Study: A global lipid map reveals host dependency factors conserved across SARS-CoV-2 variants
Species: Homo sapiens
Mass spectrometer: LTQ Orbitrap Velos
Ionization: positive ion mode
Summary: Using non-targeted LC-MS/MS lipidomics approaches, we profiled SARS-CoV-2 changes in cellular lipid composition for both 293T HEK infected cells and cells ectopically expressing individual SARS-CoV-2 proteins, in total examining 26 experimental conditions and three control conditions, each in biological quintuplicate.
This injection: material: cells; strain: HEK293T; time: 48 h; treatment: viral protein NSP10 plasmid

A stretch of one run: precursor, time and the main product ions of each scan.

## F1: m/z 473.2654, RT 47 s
m/z | INTENSITY
123.0788 | 35
233.1660 | 14
255.2969 | 13
283.2613 | 21
287.2068 | 15
315.3385 | 27
330.9556 | 13
368.3407 | 6
371.4072 | 4
381.2812 | 29
388.1053 | 20
391.1458 | 39
399.3649 | 8
415.1653 | 37
429.0370 | 14
441.2591 | 13
455.4151 | 100
456.4755 | 72

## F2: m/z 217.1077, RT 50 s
m/z | INTENSITY
111.0886 | 7
155.0508 | 33
173.1570 | 100
175.0894 | 4
189.0750 | 16
199.1935 | 47

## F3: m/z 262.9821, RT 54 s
m/z | INTENSITY
131.1687 | 26
180.9776 | 14
191.1137 | 5
203.1403 | 82
235.2742 | 80
244.2646 | 35
245.2555 | 100

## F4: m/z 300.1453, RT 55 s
m/z | INTENSITY
93.1065 | 10
114.1283 | 4
128.1043 | 16
139.0397 | 33
152.9985 | 13
187.8746 | 23
199.1899 | 30
208.2065 | 11
213.2535 | 9
240.1592 | 12
244.1412 | 49
264.1289 | 55
273.3260 | 28
281.2548 | 34
283.3190 | 100

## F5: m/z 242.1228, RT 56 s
m/z | INTENSITY
142.1724 | 13
149.1495 | 9
171.0519 | 11
196.2467 | 11
201.1274 | 4
206.2013 | 9
207.0805 | 2
214.1931 | 5
223.1864 | 13
224.8542 | 100

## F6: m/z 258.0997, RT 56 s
m/z | INTENSITY
100.0121 | 1
111.9851 | 1
140.0035 | 2
152.0954 | 1
197.1141 | 2
245.8231 | 2
258.0967 | 100

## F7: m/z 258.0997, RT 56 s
m/z | INTENSITY
142.1854 | 100
144.1196 | 8
173.1860 | 69
182.1125 | 26
184.0615 | 14
190.2088 | 33
198.9592 | 31
215.8839 | 11
228.1646 | 17
241.2085 | 59

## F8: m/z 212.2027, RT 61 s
m/z | INTENSITY
59.0003 | 5
86.0466 | 100
127.0839 | 20
136.1768 | 69
141.0244 | 13
154.1941 | 21
166.0815 | 17
171.1641 | 14
180.1737 | 28

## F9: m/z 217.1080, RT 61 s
m/z | INTENSITY
109.1264 | 3
110.9457 | 6
155.0735 | 100
158.0207 | 20
163.1493 | 7
170.1776 | 7
173.0747 | 44
199.1336 | 50

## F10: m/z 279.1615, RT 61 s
m/z | INTENSITY
90.0632 | 55
117.0784 | 55
137.1796 | 55
211.2407 | 63
220.1481 | 57
220.9708 | 100
225.0497 | 68
240.2561 | 66
269.9730 | 53

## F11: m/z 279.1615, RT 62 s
m/z | INTENSITY
123.0936 | 2
131.0866 | 5
137.1659 | 9
149.0320 | 33
151.1927 | 4
167.0267 | 13
179.1601 | 10
180.2067 | 7
181.0007 | 3
201.1071 | 6
205.1652 | 100
219.2069 | 8
221.1375 | 38
233.1695 | 19
251.2327 | 24
261.2044 | 45
262.0075 | 6

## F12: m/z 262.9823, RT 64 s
m/z | INTENSITY
95.0271 | 12
104.9269 | 100
162.0880 | 17
170.9316 | 67
180.0113 | 6
217.0902 | 29
221.0793 | 10
222.1556 | 4
233.2556 | 8
245.1410 | 16

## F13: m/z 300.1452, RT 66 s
m/z | INTENSITY
100.0864 | 26
114.0968 | 20
130.1184 | 18
199.0669 | 37
212.2116 | 42
223.1795 | 7
225.2554 | 9
226.2231 | 5
239.2911 | 63
255.2834 | 11
257.0082 | 6
258.3094 | 6
268.3373 | 14
271.1508 | 18
273.3429 | 30
281.2005 | 47
282.3105 | 100

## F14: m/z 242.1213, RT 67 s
m/z | INTENSITY
95.1170 | 2
141.1805 | 4
158.8895 | 3
200.9494 | 20
214.0944 | 16
224.1925 | 22
225.1899 | 100

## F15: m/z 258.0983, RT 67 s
m/z | INTENSITY
203.9610 | 1
258.0963 | 100

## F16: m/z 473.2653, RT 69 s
m/z | INTENSITY
113.1120 | 5
197.2047 | 16
279.1071 | 21
285.2571 | 17
286.8767 | 7
315.3052 | 27
327.2269 | 3
331.0370 | 12
357.2827 | 10
361.2827 | 20
375.0067 | 10
391.1844 | 100
397.7601 | 28
404.9320 | 10
413.3264 | 16
415.4441 | 15
437.3641 | 11
455.6572 | 33
456.3842 | 21

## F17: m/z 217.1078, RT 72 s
m/z | INTENSITY
80.9890 | 6
89.0940 | 6
111.0925 | 31
128.8638 | 50
133.0373 | 26
135.1655 | 8
148.1463 | 6
158.1078 | 9
173.1951 | 100
189.2406 | 7
199.2205 | 63

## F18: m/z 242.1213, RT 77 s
m/z | INTENSITY
142.1002 | 33
154.1271 | 18
169.1522 | 6
170.1668 | 12
178.1163 | 8
188.1975 | 17
200.9359 | 27
205.1167 | 6
207.1216 | 8
209.2581 | 6
214.0476 | 11
224.1540 | 100
225.1789 | 91

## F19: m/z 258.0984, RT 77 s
m/z | INTENSITY
91.0043 | 1
100.0582 | 1
117.0710 | 1
125.1604 | 1
206.0716 | 2
222.8534 | 1
243.0101 | 2
252.9194 | 1
254.1580 | 2
258.0967 | 100

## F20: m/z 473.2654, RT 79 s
m/z | INTENSITY
120.0042 | 24
215.0966 | 8
239.1112 | 10
313.2599 | 5
317.3236 | 8
335.2214 | 35
355.0058 | 30
357.2964 | 50
371.0419 | 24
375.2896 | 10
383.9063 | 4
391.0221 | 70
400.1976 | 9
401.1893 | 27
413.0796 | 100
415.4250 | 21
429.7148 | 17
431.2618 | 3
432.0889 | 30
437.1799 | 21
441.9808 | 9
446.2386 | 20
455.0149 | 84
456.7743 | 21

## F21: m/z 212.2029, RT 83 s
m/z | INTENSITY
86.1045 | 100
136.1565 | 98
152.1950 | 56
153.1379 | 26
154.0971 | 40
166.1832 | 6
194.2479 | 42

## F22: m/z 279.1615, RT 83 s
m/z | INTENSITY
57.0715 | 8
87.0629 | 2
149.0083 | 35
153.0834 | 11
180.2103 | 6
195.1266 | 5
205.1135 | 100
207.1935 | 6
209.1887 | 11
262.1747 | 6

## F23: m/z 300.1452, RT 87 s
m/z | INTENSITY
77.9907 | 22
88.0800 | 31
109.0330 | 5
193.1398 | 8
200.1407 | 29
212.1734 | 13
215.0956 | 5
218.1049 | 13
243.2029 | 9
264.3317 | 15
265.2616 | 7
268.2738 | 2
271.1817 | 14
281.3260 | 17
282.1669 | 85
283.3332 | 100

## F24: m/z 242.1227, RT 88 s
m/z | INTENSITY
138.1453 | 23
157.0780 | 6
158.0829 | 17
167.1835 | 13
184.0844 | 4
212.8232 | 5
223.1736 | 3
224.2571 | 71
225.2151 | 100

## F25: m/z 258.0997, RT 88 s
m/z | INTENSITY
111.1330 | 1
129.8566 | 1
161.1786 | 1
164.2010 | 1
203.1344 | 1
258.0963 | 100

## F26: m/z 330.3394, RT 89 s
m/z | INTENSITY
104.9926 | 1
114.8397 | 1
128.9537 | 1
132.9363 | 1
186.0597 | 1
192.2358 | 1
205.1395 | 1
225.9878 | 1
277.2934 | 1
330.3369 | 100

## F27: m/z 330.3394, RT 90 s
m/z | INTENSITY
95.0242 | 4
99.0550 | 17
119.1377 | 10
122.8768 | 5
138.1574 | 23
198.2098 | 9
244.9233 | 10
247.9714 | 41
251.1692 | 15
252.1987 | 5
253.1104 | 100
254.0411 | 39
254.9463 | 8
262.9626 | 7
272.7752 | 23
273.9845 | 21
295.1313 | 47
313.2873 | 19

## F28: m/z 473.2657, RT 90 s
m/z | INTENSITY
127.0995 | 20
140.0647 | 14
171.9856 | 42
184.9975 | 4
209.0911 | 12
212.9912 | 12
255.1612 | 12
259.1645 | 9
267.0950 | 24
282.9497 | 50
289.9299 | 15
290.9932 | 6
324.3864 | 11
329.1292 | 43
341.1953 | 15
369.2744 | 19
371.4156 | 24
385.3532 | 16
387.1125 | 22
388.1715 | 25
391.1476 | 100
391.9509 | 8
412.8900 | 17
415.0575 | 32
417.2395 | 13
429.0128 | 25
431.2717 | 8
455.3505 | 6

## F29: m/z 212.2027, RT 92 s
m/z | INTENSITY
99.0374 | 15
122.1322 | 15
150.1574 | 100
152.1035 | 22
155.2020 | 28
177.7809 | 14
180.1483 | 33

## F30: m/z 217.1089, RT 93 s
m/z | INTENSITY
111.1255 | 19
130.0209 | 9
135.1378 | 14
147.0675 | 6
155.0044 | 89
173.0652 | 100
175.1957 | 10
199.1635 | 36
199.7894 | 4

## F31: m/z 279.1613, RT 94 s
m/z | INTENSITY
148.9734 | 17
167.1569 | 3
195.2484 | 5
203.0381 | 5
205.1471 | 100
205.9800 | 6
209.1557 | 3
219.0111 | 6
234.2873 | 12
239.1959 | 2
243.2240 | 7
251.1722 | 2
261.2870 | 17
262.0451 | 7

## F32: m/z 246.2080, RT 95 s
m/z | INTENSITY
173.1695 | 18
190.1984 | 22
228.3170 | 100
229.3255 | 61
231.1220 | 5

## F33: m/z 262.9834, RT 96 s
m/z | INTENSITY
95.0711 | 3
119.0694 | 15
125.1172 | 17
165.1317 | 21
171.1697 | 18
174.1371 | 44
191.0978 | 9
193.1229 | 8
217.0845 | 46
218.1925 | 21
245.2858 | 100

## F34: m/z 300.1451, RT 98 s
m/z | INTENSITY
137.0636 | 13
214.9339 | 64
229.2498 | 71
241.1671 | 59
243.2577 | 10
253.1761 | 4
283.2297 | 100

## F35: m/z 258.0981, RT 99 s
m/z | INTENSITY
115.1089 | 2
131.9164 | 1
139.9424 | 2
151.0396 | 2
173.8148 | 2
189.7727 | 1
200.0675 | 1
228.0300 | 1
234.9037 | 1
258.0968 | 100

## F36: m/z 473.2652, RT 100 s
m/z | INTENSITY
124.9499 | 10
151.0735 | 10
175.0141 | 34
211.1763 | 4
338.4123 | 18
357.1630 | 43
361.1128 | 36
372.4615 | 30
375.0080 | 36
385.2852 | 23
387.8363 | 47
391.1146 | 100
399.2844 | 43
405.0407 | 29
412.7521 | 65
429.0912 | 72
435.3654 | 29
439.3661 | 39
454.8582 | 94
455.4594 | 51
456.2877 | 14

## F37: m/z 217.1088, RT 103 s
m/z | INTENSITY
111.0438 | 6
113.1019 | 2
138.8709 | 3
155.0705 | 24
164.8773 | 2
173.0809 | 20
199.0969 | 5
206.9294 | 2
212.2334 | 2
217.1067 | 100

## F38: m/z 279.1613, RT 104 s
m/z | INTENSITY
215.9514 | 39
220.9729 | 100

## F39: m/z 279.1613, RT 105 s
m/z | INTENSITY
98.9362 | 6
109.1283 | 8
112.9651 | 5
123.1418 | 9
149.1169 | 23
153.1693 | 11
167.0825 | 10
187.1223 | 7
199.1686 | 5
205.2039 | 100
207.2521 | 13
209.1480 | 19
218.9349 | 2
221.0836 | 14
261.2752 | 37

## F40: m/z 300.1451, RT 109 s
m/z | INTENSITY
77.0110 | 12
165.1767 | 7
199.2420 | 6
218.9484 | 8
241.1769 | 4
242.2616 | 14
258.1966 | 6
259.0585 | 21
268.1790 | 27
282.2934 | 99
283.3072 | 100

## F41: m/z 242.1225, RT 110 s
m/z | INTENSITY
123.1571 | 11
168.1235 | 36
181.2147 | 15
189.2414 | 17
207.1841 | 48
214.1797 | 40
223.9576 | 72
225.1465 | 100

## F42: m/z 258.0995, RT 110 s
m/z | INTENSITY
113.1069 | 1
126.0055 | 1
139.8762 | 1
151.9966 | 1
189.0150 | 1
244.2737 | 1
258.0964 | 100

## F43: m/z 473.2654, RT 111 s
m/z | INTENSITY
145.1689 | 57
209.1007 | 84
215.2589 | 16
235.0842 | 43
267.2021 | 30
299.2044 | 27
357.4039 | 21
360.9822 | 24
368.3652 | 7
385.2610 | 36
388.2391 | 43
391.1191 | 52
398.4731 | 3
400.3173 | 28
413.3486 | 30
415.2491 | 35
415.9102 | 21
428.9568 | 36
432.9922 | 66
438.3656 | 20
443.5119 | 54
455.2133 | 100
456.4119 | 16

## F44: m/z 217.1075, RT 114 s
m/z | INTENSITY
125.1114 | 3
129.1171 | 5
155.0908 | 79
173.1561 | 100
189.2276 | 6
199.0488 | 60

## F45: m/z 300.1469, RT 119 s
m/z | INTENSITY
99.0188 | 8
106.0910 | 6
172.0992 | 7
178.9608 | 6
199.0310 | 11
264.2690 | 8
268.3261 | 29
282.2955 | 46
283.1531 | 100

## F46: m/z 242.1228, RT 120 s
m/z | INTENSITY
80.9531 | 2
107.0725 | 3
142.1814 | 3
154.0988 | 3
198.1435 | 20
207.2327 | 28
225.2757 | 100

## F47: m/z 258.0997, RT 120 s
m/z | INTENSITY
115.8424 | 1
130.0500 | 1
131.1191 | 1
155.8865 | 2
195.2042 | 1
258.0965 | 100

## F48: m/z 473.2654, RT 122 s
m/z | INTENSITY
203.1283 | 36
207.2126 | 6
243.1169 | 6
253.3204 | 24
273.2230 | 44
307.1684 | 19
317.9340 | 29
320.7243 | 18
325.1819 | 18
339.2891 | 34
342.9600 | 12
355.1028 | 22
374.2318 | 6
385.2436 | 56
388.9255 | 4
390.8844 | 31
392.1081 | 28
413.0783 | 75
417.1637 | 22
427.9474 | 23
428.9884 | 35
429.8738 | 15
455.3269 | 100
456.3219 | 45

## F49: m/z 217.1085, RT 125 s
m/z | INTENSITY
112.0605 | 8
155.0357 | 30
157.9667 | 11
173.1240 | 54
189.2006 | 17
199.1929 | 100

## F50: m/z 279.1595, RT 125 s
m/z | INTENSITY
149.0244 | 35
177.1364 | 40
184.0762 | 33
220.9719 | 100

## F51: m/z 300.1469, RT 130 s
m/z | INTENSITY
171.1503 | 14
195.0770 | 52
227.2242 | 15
254.2155 | 82
267.1410 | 17
271.2955 | 14
272.2901 | 41
282.3123 | 100
